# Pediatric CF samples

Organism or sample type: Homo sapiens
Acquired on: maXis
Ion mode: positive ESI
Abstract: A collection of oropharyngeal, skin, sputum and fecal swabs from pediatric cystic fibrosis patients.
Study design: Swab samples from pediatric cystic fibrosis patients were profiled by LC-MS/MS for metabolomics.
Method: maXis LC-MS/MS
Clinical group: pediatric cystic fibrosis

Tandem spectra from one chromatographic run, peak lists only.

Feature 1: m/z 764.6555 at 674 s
M/Z | Relative
138.9952 | 0.07
151.1069 | 0.07
157.0990 | 0.07
158.9640 | 0.06
161.1355 | 0.08
177.1090 | 0.06
185.1127 | 0.07
207.1382 | 0.07
211.1428 | 0.06
221.1106 | 0.06
226.9476 | 0.07
267.2317 | 0.06
283.1708 | 0.11
283.2614 | 1.00
284.2607 | 0.17
285.2973 | 0.06
307.2648 | 0.11
309.2800 | 0.16
311.2972 | 0.11
325.2687 | 0.08
349.2398 | 0.07
350.7104 | 0.06
365.2476 | 0.06
369.2130 | 0.08
447.3096 | 0.06
467.3014 | 0.08
477.3228 | 0.07
479.3224 | 0.09
551.5007 | 0.06
563.3652 | 0.07
679.4770 | 0.06
744.8394 | 0.13
761.5566 | 0.11
762.5707 | 0.15
762.6412 | 0.08
764.6574 | 0.11

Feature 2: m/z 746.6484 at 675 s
M/Z | Relative
117.0874 | 0.05
175.1288 | 0.04
309.2760 | 1.00
310.2804 | 0.19
311.2929 | 0.06
389.2483 | 0.04
438.2845 | 0.06
447.2878 | 0.06
467.3086 | 0.09
496.8341 | 0.04
505.3338 | 0.05
563.3757 | 0.04
679.4490 | 0.06
737.4967 | 0.06
744.8422 | 0.21
746.6491 | 0.07

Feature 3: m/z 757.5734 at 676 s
M/Z | Relative
103.9994 | 0.06
115.0679 | 0.06
117.0867 | 0.05
121.0922 | 0.09
199.1351 | 0.05
227.1972 | 0.19
234.2321 | 0.07
238.1452 | 0.05
250.2577 | 0.05
262.2501 | 0.07
263.2493 | 0.08
309.2786 | 0.07
317.1682 | 0.06
320.1485 | 0.12
337.1027 | 0.18
351.2126 | 0.07
352.8882 | 0.05
355.3195 | 0.07
445.2300 | 0.22
447.2357 | 0.10
463.3197 | 0.06
493.3905 | 0.06
576.5261 | 0.05
615.0432 | 0.06
619.4949 | 0.06
625.4838 | 0.08
629.4745 | 0.06
644.4203 | 0.07
741.5947 | 0.07
753.6241 | 0.16
754.4070 | 0.05
754.5487 | 0.09
754.6261 | 0.18
755.5448 | 0.18
755.5812 | 0.17
757.5753 | 1.00

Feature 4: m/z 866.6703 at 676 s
M/Z | Relative
99.0783 | 0.07
119.0841 | 0.06
134.1140 | 0.05
151.1063 | 0.05
155.1082 | 0.07
159.0979 | 0.07
169.1914 | 0.05
207.0619 | 0.10
217.1164 | 0.06
235.1769 | 0.06
281.2493 | 0.08
283.2601 | 0.08
295.2737 | 0.06
297.2834 | 0.09
303.2269 | 0.06
339.2504 | 0.06
359.2200 | 0.07
383.2204 | 0.06
385.2397 | 0.12
439.3710 | 0.06
447.2874 | 0.11
448.2936 | 0.07
473.3453 | 0.07
520.3925 | 0.08
539.3979 | 0.06
556.4830 | 0.06
581.4024 | 0.06
582.4074 | 0.06
620.4008 | 0.06
627.4991 | 0.06
667.5326 | 0.06
842.5848 | 0.06
863.6658 | 0.12
864.6603 | 0.10
864.7595 | 0.09
866.6731 | 1.00

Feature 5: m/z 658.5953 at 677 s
M/Z | Relative
225.0747 | 0.09
309.2757 | 1.00
310.2816 | 0.17
311.2920 | 0.16

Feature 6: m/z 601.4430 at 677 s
M/Z | Relative
89.0541 | 0.10
101.0563 | 0.11
138.0866 | 0.10
153.0896 | 0.08
155.1016 | 0.09
163.1433 | 0.09
209.1164 | 0.08
217.1165 | 0.13
261.1068 | 0.13
263.2376 | 0.13
283.1985 | 0.08
283.2563 | 0.12
289.1342 | 0.12
291.1615 | 0.08
303.1888 | 0.10
305.1690 | 0.15
315.1564 | 0.77
316.1567 | 0.33
317.1710 | 0.75
318.1703 | 0.19
319.1828 | 1.00
321.2426 | 0.09
321.2700 | 0.08
343.2209 | 0.19
343.2517 | 0.08
347.2112 | 0.10
365.1318 | 0.32
366.1400 | 0.11
399.3207 | 0.08
411.3917 | 0.10
445.3588 | 0.35
501.3920 | 0.08
517.4263 | 0.08
533.4412 | 0.11
599.4547 | 0.48
601.4445 | 0.50

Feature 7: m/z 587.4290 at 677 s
M/Z | Relative
113.0574 | 0.06
133.0952 | 0.12
149.0985 | 0.08
153.0928 | 0.06
156.1393 | 0.08
209.1151 | 0.08
210.1264 | 0.11
217.1129 | 0.07
231.0960 | 0.07
271.2317 | 0.06
273.1553 | 0.07
275.1215 | 0.25
275.1583 | 0.14
277.1943 | 0.07
283.2608 | 0.90
284.2613 | 0.13
285.1857 | 0.08
297.2594 | 0.09
301.1848 | 0.11
302.1820 | 0.06
303.1924 | 0.35
304.1950 | 0.12
305.1671 | 0.10
307.2608 | 0.08
323.2649 | 0.06
329.1817 | 0.06
333.1997 | 0.28
334.2312 | 0.11
409.2541 | 0.11
411.3573 | 0.11
457.2805 | 0.06
490.3773 | 0.06
529.4327 | 0.10
585.4575 | 0.25
585.5055 | 0.10
587.4270 | 1.00

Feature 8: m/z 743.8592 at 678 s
M/Z | Relative
108.0828 | 0.06
115.0720 | 0.11
117.0879 | 0.12
157.1223 | 0.12
175.1302 | 0.26
186.1215 | 0.06
197.1089 | 0.10
215.1428 | 0.08
233.1701 | 0.26
244.1654 | 0.06
247.8255 | 0.06
273.1850 | 0.10
291.2173 | 0.15
302.2134 | 0.07
305.8706 | 0.06
309.2773 | 1.00
310.2791 | 0.12
380.2442 | 0.11
389.2482 | 0.12
409.2677 | 0.07
438.2878 | 0.14
438.7918 | 0.07
447.2913 | 0.11
448.2956 | 0.06
467.3020 | 0.13
467.8047 | 0.07
496.3291 | 0.08
505.3345 | 0.21
525.3450 | 0.09
563.3720 | 0.15
621.4159 | 0.15
622.4220 | 0.08
679.4625 | 0.10
737.5032 | 0.28
740.5896 | 0.07
741.5280 | 0.17

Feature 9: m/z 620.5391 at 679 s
M/Z | Relative
95.0678 | 0.04
117.0958 | 0.07
195.1381 | 0.04
210.0770 | 0.04
227.1979 | 1.00
228.1998 | 0.13
307.1845 | 0.33
308.1869 | 0.07
311.2916 | 0.05
425.3067 | 0.04
617.4377 | 0.06
617.4866 | 0.09
618.5267 | 0.06

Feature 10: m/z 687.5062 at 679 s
M/Z | Relative
187.1456 | 0.05
229.1188 | 0.05
239.1471 | 0.04
283.2610 | 0.12
401.2271 | 1.00
402.2302 | 0.36
402.2729 | 0.05
403.2378 | 0.11
683.4790 | 0.07
683.5622 | 0.07
684.5619 | 0.04
685.4974 | 0.76
687.5063 | 0.17

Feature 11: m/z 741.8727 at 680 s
M/Z | Relative
115.0705 | 0.23
117.0860 | 1.00
157.1185 | 0.45
159.1345 | 0.12
175.1310 | 0.79
186.1207 | 0.30
195.1410 | 0.14
197.1085 | 0.11
215.1591 | 0.15
233.1704 | 0.41
244.1634 | 0.20
247.8271 | 0.13
273.1808 | 0.12
291.2114 | 0.37
302.2042 | 0.22
309.2278 | 0.13
309.2772 | 0.54
349.2600 | 0.11
389.2464 | 0.25
407.3010 | 0.14
409.2651 | 0.20
438.2842 | 0.16
438.7860 | 0.14
447.2923 | 0.44
467.2998 | 0.14
487.3217 | 0.13
505.3308 | 0.48
525.3412 | 0.29
525.8485 | 0.14
563.3754 | 0.39
621.4117 | 0.30
622.4213 | 0.11
679.4611 | 0.40
737.5000 | 0.28
738.5051 | 0.12
739.5815 | 0.23

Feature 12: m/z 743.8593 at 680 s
M/Z | Relative
99.0764 | 0.21
115.0730 | 0.14
117.0871 | 0.28
157.1198 | 0.17
159.1360 | 0.09
175.1297 | 0.39
186.1233 | 0.12
215.1425 | 0.12
215.1622 | 0.08
233.1723 | 0.43
235.1602 | 0.14
244.1642 | 0.12
273.1839 | 0.22
291.2142 | 0.22
302.2063 | 0.15
309.2754 | 1.00
310.2826 | 0.14
389.2467 | 0.21
409.2668 | 0.16
409.7732 | 0.09
429.2826 | 0.11
447.2868 | 0.30
448.2949 | 0.09
467.3034 | 0.10
496.3268 | 0.13
505.3293 | 0.21
525.3605 | 0.11
525.8464 | 0.09
563.3772 | 0.24
621.4135 | 0.25
622.4219 | 0.09
679.4583 | 0.24
680.4626 | 0.12
737.4965 | 0.23
738.5060 | 0.11
741.5622 | 0.20

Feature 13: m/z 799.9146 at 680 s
M/Z | Relative
99.0755 | 0.25
115.0684 | 0.18
117.0873 | 1.00
157.1185 | 0.36
175.1318 | 0.99
233.1716 | 0.86
244.1597 | 0.36
286.8600 | 0.15
291.2182 | 0.22
302.2021 | 0.40
305.8681 | 0.15
309.2271 | 0.15
389.2581 | 0.41
409.2774 | 0.28
443.3520 | 0.21
447.2964 | 0.37
467.3015 | 0.22
483.3505 | 0.20
485.3458 | 0.18
505.3333 | 0.27
506.3311 | 0.32
525.3495 | 0.25
545.3682 | 0.17
554.3549 | 0.21
563.3723 | 0.16
583.3785 | 0.17
601.4175 | 0.20
612.9171 | 0.18
621.4170 | 0.37
679.4597 | 0.41
680.4658 | 0.15
738.4955 | 0.31
795.5411 | 0.37
796.5237 | 0.18
796.6311 | 0.67
797.5877 | 0.71

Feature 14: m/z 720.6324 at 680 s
M/Z | Relative
283.2592 | 1.00
284.2634 | 0.14
307.2588 | 0.09
325.2763 | 0.05
717.5300 | 0.06

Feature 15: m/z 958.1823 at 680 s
M/Z | Relative
87.0537 | 0.09
117.0870 | 0.50
157.1195 | 0.37
159.1354 | 0.21
175.1308 | 0.48
186.1220 | 0.11
215.1415 | 0.33
224.1704 | 0.09
233.1724 | 0.48
235.1679 | 0.13
244.1608 | 0.21
251.1816 | 0.15
264.1786 | 0.11
270.2024 | 0.09
291.2134 | 0.36
302.2039 | 0.12
340.2329 | 0.12
357.7730 | 0.10
360.2440 | 0.10
388.2321 | 0.12
389.2560 | 0.30
407.3057 | 0.12
556.3962 | 0.09
621.4112 | 0.13
657.4952 | 0.09
674.5165 | 0.11
677.5285 | 0.09
732.5565 | 0.10
737.4906 | 0.10
737.5356 | 0.10
790.5977 | 0.09
953.7257 | 0.10
954.7419 | 0.12
955.7093 | 0.51
956.2004 | 0.31
958.1822 | 1.00

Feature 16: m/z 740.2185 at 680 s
M/Z | Relative
99.0773 | 0.18
115.0726 | 0.35
117.0867 | 0.58
137.1001 | 0.19
157.1199 | 0.42
175.1298 | 1.00
176.1411 | 0.12
186.1202 | 0.18
204.1510 | 0.13
215.1420 | 0.19
215.1631 | 0.18
233.1715 | 0.80
234.1774 | 0.16
273.1824 | 0.18
291.2120 | 0.34
351.2229 | 0.18
389.2498 | 0.30
407.3012 | 0.13
409.2714 | 0.13
438.2798 | 0.30
438.7902 | 0.13
447.2880 | 0.54
467.3043 | 0.20
467.8107 | 0.15
485.3337 | 0.15
496.3334 | 0.17
505.3361 | 0.43
563.3688 | 0.27
564.3751 | 0.17
621.4261 | 0.17
622.4277 | 0.12
674.4970 | 0.17
679.4589 | 0.23
737.4989 | 0.37
738.5007 | 0.12
738.6296 | 0.13

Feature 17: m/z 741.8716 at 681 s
M/Z | Relative
115.0714 | 0.21
117.0881 | 0.81
157.1199 | 0.46
175.1296 | 0.52
186.1232 | 0.24
233.1732 | 1.00
235.1599 | 0.18
244.1616 | 0.20
273.1860 | 0.28
291.2144 | 0.25
302.7049 | 0.18
309.2793 | 0.37
313.1933 | 0.18
331.2473 | 0.20
349.2564 | 0.16
367.2659 | 0.19
371.2373 | 0.16
389.2486 | 0.31
398.2710 | 0.16
409.2613 | 0.19
438.7847 | 0.17
447.2883 | 0.44
496.3257 | 0.22
505.3351 | 0.49
525.3470 | 0.25
525.8552 | 0.14
554.3670 | 0.17
563.3782 | 0.57
621.4203 | 0.43
622.4149 | 0.15
679.4561 | 0.40
732.5486 | 0.17
737.5042 | 0.32
738.4991 | 0.25
738.5798 | 0.16
739.5950 | 0.34

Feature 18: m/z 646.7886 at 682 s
M/Z | Relative
99.0758 | 0.11
115.0695 | 0.15
117.0877 | 0.30
157.1000 | 0.12
175.1279 | 0.14
177.1271 | 0.10
185.1152 | 0.12
186.1188 | 0.15
197.1111 | 0.20
215.1577 | 0.12
233.0780 | 0.10
233.1735 | 0.25
244.1617 | 0.15
281.2531 | 0.13
291.2150 | 0.13
309.2820 | 0.09
331.2022 | 0.10
337.1011 | 1.00
339.3274 | 0.09
371.2348 | 0.15
388.2373 | 0.14
389.2488 | 0.21
409.2664 | 0.18
445.2726 | 0.11
447.2933 | 0.30
483.3509 | 0.12
505.3320 | 0.39
506.3464 | 0.10
525.3512 | 0.09
563.3743 | 0.32
564.3906 | 0.14
619.3990 | 0.10
621.4194 | 0.21
643.4540 | 0.16
643.4880 | 0.18
644.4967 | 0.18

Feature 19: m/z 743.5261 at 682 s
M/Z | Relative
87.0379 | 0.08
99.0771 | 0.10
117.0863 | 0.20
157.1182 | 0.20
175.1305 | 0.46
186.1213 | 0.07
197.1132 | 0.08
215.1395 | 0.20
233.1745 | 0.33
234.1679 | 0.09
244.1651 | 0.09
291.2123 | 0.13
309.2764 | 1.00
310.2828 | 0.12
360.2481 | 0.07
380.2463 | 0.07
389.2444 | 0.12
395.3645 | 0.08
409.2639 | 0.12
438.2888 | 0.13
447.2939 | 0.14
496.3249 | 0.15
505.3323 | 0.26
525.3442 | 0.11
525.8497 | 0.08
563.3769 | 0.18
583.3907 | 0.08
583.8910 | 0.10
612.4175 | 0.07
621.4110 | 0.16
679.4602 | 0.26
680.4661 | 0.07
737.5054 | 0.27
738.5092 | 0.09
741.5529 | 0.13
741.6008 | 0.08

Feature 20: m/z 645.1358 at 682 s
M/Z | Relative
99.0766 | 0.27
115.0713 | 0.34
117.0875 | 0.39
133.0958 | 0.17
157.1190 | 0.20
175.1283 | 0.81
215.1471 | 0.14
233.1738 | 0.78
244.1580 | 0.15
251.1876 | 0.21
277.1737 | 0.14
283.2532 | 0.27
291.2131 | 0.38
302.2082 | 0.16
309.2284 | 0.20
331.2088 | 0.17
367.2697 | 0.17
389.2505 | 0.38
391.2615 | 0.15
425.3173 | 0.13
447.2888 | 0.97
467.3090 | 0.18
467.8112 | 0.14
487.3206 | 0.21
496.3319 | 0.19
496.8460 | 0.15
503.3152 | 0.17
504.3234 | 0.14
505.3318 | 0.64
563.3802 | 0.33
564.3757 | 0.19
619.4022 | 0.14
621.4213 | 0.31
622.4201 | 0.21
642.4819 | 0.21
643.4827 | 1.00

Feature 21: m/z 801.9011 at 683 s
M/Z | Relative
115.0718 | 0.58
117.0861 | 0.47
157.1202 | 0.56
175.1289 | 0.66
195.1428 | 0.23
197.1123 | 0.42
215.1577 | 0.29
233.1712 | 1.00
234.1754 | 0.22
244.1683 | 0.27
291.2129 | 0.48
302.2074 | 0.25
331.2282 | 0.37
365.1338 | 0.20
380.2458 | 0.25
389.2549 | 0.32
409.2624 | 0.21
438.2900 | 0.25
447.3000 | 0.34
496.3201 | 0.25
496.8357 | 0.19
505.3359 | 0.47
525.3453 | 0.28
550.8888 | 0.25
554.3713 | 0.19
563.3725 | 0.44
621.4201 | 0.31
679.4534 | 0.38
732.6301 | 0.20
737.5052 | 0.36
738.5101 | 0.25
795.5391 | 0.33
798.5934 | 0.38
799.5724 | 0.71
799.6135 | 0.66
799.9113 | 0.24

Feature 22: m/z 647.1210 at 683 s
M/Z | Relative
115.0719 | 0.11
157.1180 | 0.18
175.1303 | 0.16
185.1153 | 0.06
186.1236 | 0.09
215.1492 | 0.06
227.1949 | 0.05
231.1588 | 0.06
233.0702 | 0.09
233.1732 | 0.11
244.1668 | 0.07
255.2304 | 0.06
291.2163 | 0.06
302.2049 | 0.06
337.1036 | 1.00
387.2341 | 0.13
389.2507 | 0.28
409.2682 | 0.07
438.7790 | 0.07
445.2757 | 0.12
447.2899 | 0.30
467.3040 | 0.05
503.3206 | 0.06
505.3350 | 0.20
506.3344 | 0.08
561.3630 | 0.09
563.3760 | 0.23
564.3815 | 0.08
619.4042 | 0.10
620.4076 | 0.10
621.4131 | 0.14
622.4119 | 0.06
644.4761 | 0.13
645.4786 | 0.27

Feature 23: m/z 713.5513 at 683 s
M/Z | Relative
141.0864 | 0.04
177.1241 | 0.05
183.0962 | 0.07
205.1619 | 0.05
210.2024 | 0.05
227.1980 | 0.10
228.2029 | 0.16
229.1978 | 0.05
235.1396 | 0.06
235.2061 | 0.05
239.1541 | 0.05
293.2097 | 0.04
306.1853 | 0.05
309.2768 | 0.06
313.1784 | 0.05
323.2570 | 0.06
345.2026 | 0.05
359.2375 | 0.05
369.2509 | 0.08
377.2316 | 0.07
383.3367 | 0.04
401.2271 | 0.09
403.2464 | 0.08
405.2235 | 0.04
417.2220 | 0.04
429.2463 | 0.13
430.2769 | 0.04
455.3091 | 0.05
541.4500 | 0.04
643.4676 | 0.13
644.4885 | 0.10
694.6970 | 0.07
709.5763 | 0.09
710.5888 | 0.32
711.5074 | 0.17
713.5569 | 1.00

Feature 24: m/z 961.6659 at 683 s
M/Z | Relative
115.0704 | 0.15
117.0852 | 0.14
157.1205 | 0.23
159.1323 | 0.19
175.1324 | 0.23
176.1357 | 0.09
186.1207 | 0.19
206.1369 | 0.09
215.1416 | 0.13
233.1689 | 0.20
244.1633 | 0.32
273.1800 | 0.15
291.2190 | 0.10
302.2071 | 0.10
331.2282 | 0.19
331.7332 | 0.10
360.2456 | 0.10
447.2872 | 0.14
505.3242 | 0.11
563.3738 | 0.17
621.4114 | 0.16
677.4534 | 0.14
679.4617 | 0.12
737.4846 | 0.11
795.5432 | 0.15
796.5373 | 0.11
853.5916 | 0.12
854.6005 | 0.10
911.6140 | 0.13
958.1929 | 0.52
958.6899 | 1.00
958.7786 | 0.10
959.1882 | 0.57
959.6599 | 0.55
959.7535 | 0.15
961.6732 | 0.69

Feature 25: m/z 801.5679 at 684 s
M/Z | Relative
101.0932 | 0.18
115.0693 | 0.41
117.0892 | 0.43
157.1182 | 0.31
159.1333 | 0.29
175.1291 | 0.83
195.1447 | 0.19
233.1715 | 1.00
235.1592 | 0.17
244.1681 | 0.23
251.1825 | 0.32
291.2137 | 0.33
337.0988 | 0.30
360.2673 | 0.22
407.2953 | 0.21
438.2789 | 0.29
438.7922 | 0.21
447.2948 | 0.43
491.3604 | 0.20
505.3372 | 0.36
525.8509 | 0.23
554.3744 | 0.28
563.3752 | 0.28
599.4821 | 0.17
612.4113 | 0.22
621.4163 | 0.35
679.4649 | 0.42
732.5393 | 0.19
737.4954 | 0.33
738.4999 | 0.24
795.5448 | 0.24
796.5721 | 0.17
797.5292 | 0.24
797.6345 | 0.23
798.5996 | 0.19
799.5790 | 0.78

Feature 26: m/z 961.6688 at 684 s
M/Z | Relative
99.0768 | 0.13
115.0716 | 0.16
117.0880 | 0.22
157.1176 | 0.17
158.1252 | 0.10
159.1337 | 0.16
175.1294 | 0.35
186.1206 | 0.21
215.1404 | 0.27
233.1696 | 0.22
244.1629 | 0.18
265.1796 | 0.09
273.1821 | 0.15
302.2042 | 0.17
331.2268 | 0.14
389.2527 | 0.18
447.2915 | 0.10
476.3355 | 0.09
505.3385 | 0.17
563.3814 | 0.13
621.4149 | 0.16
622.4335 | 0.11
679.4641 | 0.12
680.4596 | 0.11
737.5031 | 0.22
738.4998 | 0.10
795.5533 | 0.12
853.5883 | 0.09
894.6821 | 0.08
957.6697 | 0.14
958.1922 | 0.40
958.6868 | 0.85
959.1879 | 0.65
959.6865 | 0.46
960.1551 | 0.28
961.6680 | 1.00

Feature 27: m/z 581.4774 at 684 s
M/Z | Relative
85.0622 | 0.04
119.0807 | 0.04
137.0970 | 0.10
137.1331 | 0.06
147.1106 | 0.03
155.0987 | 0.03
159.1040 | 0.03
165.0863 | 0.11
167.0693 | 0.03
173.1297 | 0.03
181.1516 | 0.04
183.0991 | 0.03
204.0980 | 0.03
227.1856 | 0.04
232.1774 | 0.04
252.2668 | 0.03
259.2352 | 0.03
271.1256 | 0.06
277.1645 | 0.03
283.1652 | 0.07
284.1690 | 0.03
295.1232 | 0.03
296.1987 | 0.03
298.1495 | 0.03
299.1617 | 0.30
299.2491 | 0.03
300.1617 | 0.03
301.1330 | 0.04
329.1977 | 0.03
337.0936 | 0.03
365.1538 | 0.03
399.3090 | 0.03
527.4144 | 0.03
578.4792 | 0.05
579.4860 | 0.15
581.4719 | 1.00

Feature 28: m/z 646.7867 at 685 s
M/Z | Relative
115.0712 | 0.14
117.0870 | 0.45
157.1178 | 0.22
175.1294 | 0.60
185.1135 | 0.15
186.1192 | 0.46
197.1108 | 0.17
206.1362 | 0.14
215.1562 | 0.20
233.1728 | 0.63
234.1757 | 0.16
244.1635 | 0.18
255.1536 | 0.22
273.1791 | 0.15
291.2164 | 0.21
302.2026 | 0.12
313.1962 | 0.14
331.2063 | 0.12
337.1041 | 1.00
371.2352 | 0.19
380.2417 | 0.14
389.2482 | 0.65
390.2589 | 0.14
425.3094 | 0.15
445.2770 | 0.12
447.2890 | 0.50
467.3083 | 0.21
505.3272 | 0.40
525.3422 | 0.34
561.3582 | 0.16
563.3722 | 0.28
564.3704 | 0.14
619.4020 | 0.21
621.4156 | 0.57
643.4819 | 0.26
644.4730 | 0.25

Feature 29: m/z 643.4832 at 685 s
M/Z | Relative
115.0711 | 0.39
117.0857 | 1.00
157.1173 | 0.36
175.1303 | 0.82
197.1131 | 0.17
215.1652 | 0.16
233.1690 | 0.54
234.1733 | 0.29
273.1827 | 0.38
291.2106 | 0.37
337.0998 | 0.18
337.2386 | 0.24
349.2534 | 0.28
351.2237 | 0.19
371.2375 | 0.20
380.2491 | 0.14
387.2374 | 0.15
389.2533 | 0.71
390.2516 | 0.15
409.2694 | 0.16
438.2784 | 0.16
447.2920 | 0.53
467.3112 | 0.17
496.3261 | 0.22
503.3197 | 0.15
505.3356 | 0.75
506.3396 | 0.25
561.3571 | 0.18
563.3710 | 0.40
619.3992 | 0.17
621.4149 | 0.76
622.4220 | 0.17
640.5448 | 0.32
641.4774 | 0.38
641.5470 | 0.24
643.4835 | 0.42

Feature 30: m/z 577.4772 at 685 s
M/Z | Relative
93.0636 | 0.07
119.0854 | 0.06
123.1083 | 0.05
125.1266 | 0.04
133.0919 | 0.05
139.0702 | 0.07
165.0896 | 0.12
166.0947 | 0.09
169.0781 | 0.05
181.0853 | 0.04
183.0982 | 0.24
194.1228 | 0.04
219.1393 | 0.04
227.1974 | 1.00
228.1979 | 0.14
252.1301 | 0.05
261.1045 | 0.12
263.1633 | 0.05
277.1774 | 0.06
291.1916 | 0.06
305.2057 | 0.04
319.2232 | 0.32
319.2673 | 0.04
320.2290 | 0.09
321.2331 | 0.18
337.0986 | 0.29
338.1126 | 0.09
365.1317 | 0.11
414.3654 | 0.04
423.2119 | 0.05
574.4497 | 0.06
575.3807 | 0.08
575.4617 | 0.61
575.7499 | 0.06
577.4752 | 0.51

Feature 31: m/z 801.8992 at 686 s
M/Z | Relative
115.0708 | 0.25
117.0863 | 0.97
157.1171 | 1.00
159.1351 | 0.21
175.1314 | 0.45
177.1100 | 0.16
186.1183 | 0.44
215.1441 | 0.20
233.1713 | 0.58
291.2132 | 0.23
331.2045 | 0.23
389.2552 | 0.24
390.2557 | 0.18
407.3040 | 0.25
429.2836 | 0.19
438.2928 | 0.20
447.2909 | 0.36
467.3045 | 0.31
485.3339 | 0.16
487.3287 | 0.18
496.3309 | 0.28
505.3340 | 0.27
540.9047 | 0.17
554.3755 | 0.22
563.3740 | 0.44
564.3795 | 0.25
583.3997 | 0.19
621.4192 | 0.42
679.4596 | 0.30
680.4546 | 0.17
737.5074 | 0.29
738.5033 | 0.19
795.5380 | 0.23
796.5435 | 0.18
797.5418 | 0.17
799.5954 | 0.42

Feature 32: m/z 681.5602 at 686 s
M/Z | Relative
151.1060 | 0.04
223.1310 | 0.04
279.1531 | 0.05
284.2633 | 0.06
285.2671 | 0.04
297.1678 | 0.12
337.1042 | 0.44
338.1034 | 0.06
343.2228 | 0.04
361.2341 | 0.04
365.1333 | 0.81
366.1354 | 0.16
367.1365 | 0.03
379.2443 | 0.05
401.2296 | 0.17
679.5400 | 0.07
681.5636 | 1.00

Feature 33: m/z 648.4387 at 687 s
M/Z | Relative
115.0721 | 0.04
117.0856 | 0.06
175.1290 | 0.10
186.1191 | 0.08
233.1707 | 0.13
291.2152 | 0.05
313.1931 | 0.06
337.1020 | 1.00
338.1078 | 0.13
380.2420 | 0.10
389.2482 | 0.09
390.2496 | 0.04
409.2667 | 0.06
438.2856 | 0.04
447.2874 | 0.14
496.3220 | 0.04
505.3322 | 0.13
563.3739 | 0.08
621.4169 | 0.10
648.4405 | 0.28

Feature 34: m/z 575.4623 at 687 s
M/Z | Relative
107.0819 | 0.05
165.0864 | 0.09
195.1230 | 0.04
227.1969 | 1.00
228.2001 | 0.05
255.2216 | 0.04
261.1003 | 0.06
263.1080 | 0.05
289.1755 | 0.07
291.1884 | 0.06
319.2224 | 0.08
337.1010 | 0.17
338.1062 | 0.05
352.1816 | 0.05
365.1334 | 0.16
463.3030 | 0.08
573.4570 | 0.11
575.4657 | 0.35

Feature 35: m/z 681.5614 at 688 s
M/Z | Relative
153.0869 | 0.06
223.1315 | 0.05
283.2608 | 0.10
284.2646 | 0.03
297.1682 | 0.10
337.1026 | 0.31
338.1042 | 0.06
361.2387 | 0.08
365.1348 | 0.84
366.1371 | 0.17
379.2425 | 0.03
401.2311 | 0.17
679.5344 | 0.05
681.5638 | 1.00

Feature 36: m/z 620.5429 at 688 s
M/Z | Relative
167.1031 | 0.07
195.0974 | 0.05
227.1976 | 1.00
228.2008 | 0.25
307.1838 | 0.21
308.1912 | 0.04
319.1835 | 0.17
618.4827 | 0.06
620.5373 | 0.22

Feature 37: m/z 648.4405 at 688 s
M/Z | Relative
117.0861 | 0.08
175.1301 | 0.07
186.1212 | 0.08
233.1737 | 0.05
331.2088 | 0.05
337.1039 | 1.00
338.1076 | 0.10
380.2435 | 0.05
389.2508 | 0.12
409.2683 | 0.06
447.2927 | 0.14
448.2971 | 0.05
467.3032 | 0.05
496.3360 | 0.04
505.3343 | 0.14
563.3752 | 0.14
621.4183 | 0.10
648.4410 | 0.25

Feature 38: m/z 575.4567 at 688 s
M/Z | Relative
133.0938 | 0.05
183.0965 | 0.04
195.1014 | 0.06
205.0842 | 0.05
227.1976 | 1.00
228.2017 | 0.11
255.2302 | 0.04
261.1080 | 0.10
275.1594 | 0.09
289.1805 | 0.05
291.1924 | 0.08
292.1919 | 0.05
319.2218 | 0.04
337.1030 | 0.21
365.1354 | 0.15
463.3087 | 0.07
464.3061 | 0.07
573.4044 | 0.09
573.4572 | 0.13

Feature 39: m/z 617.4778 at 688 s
M/Z | Relative
227.1981 | 1.00
283.2621 | 0.04
307.1844 | 0.21
308.1922 | 0.07
309.2786 | 0.35
310.2787 | 0.04
311.2882 | 0.11
319.1862 | 0.27
320.1956 | 0.05
471.3802 | 0.05
615.4763 | 0.04
617.4760 | 0.12

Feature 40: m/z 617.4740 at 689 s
M/Z | Relative
168.0757 | 0.04
227.1975 | 1.00
255.2389 | 0.05
283.2714 | 0.06
301.1691 | 0.06
307.1854 | 0.29
309.2770 | 0.44
310.2764 | 0.14
311.2915 | 0.05
319.1861 | 0.49
320.1878 | 0.07
471.4066 | 0.04
614.4819 | 0.04
615.4696 | 0.10
617.4695 | 0.23
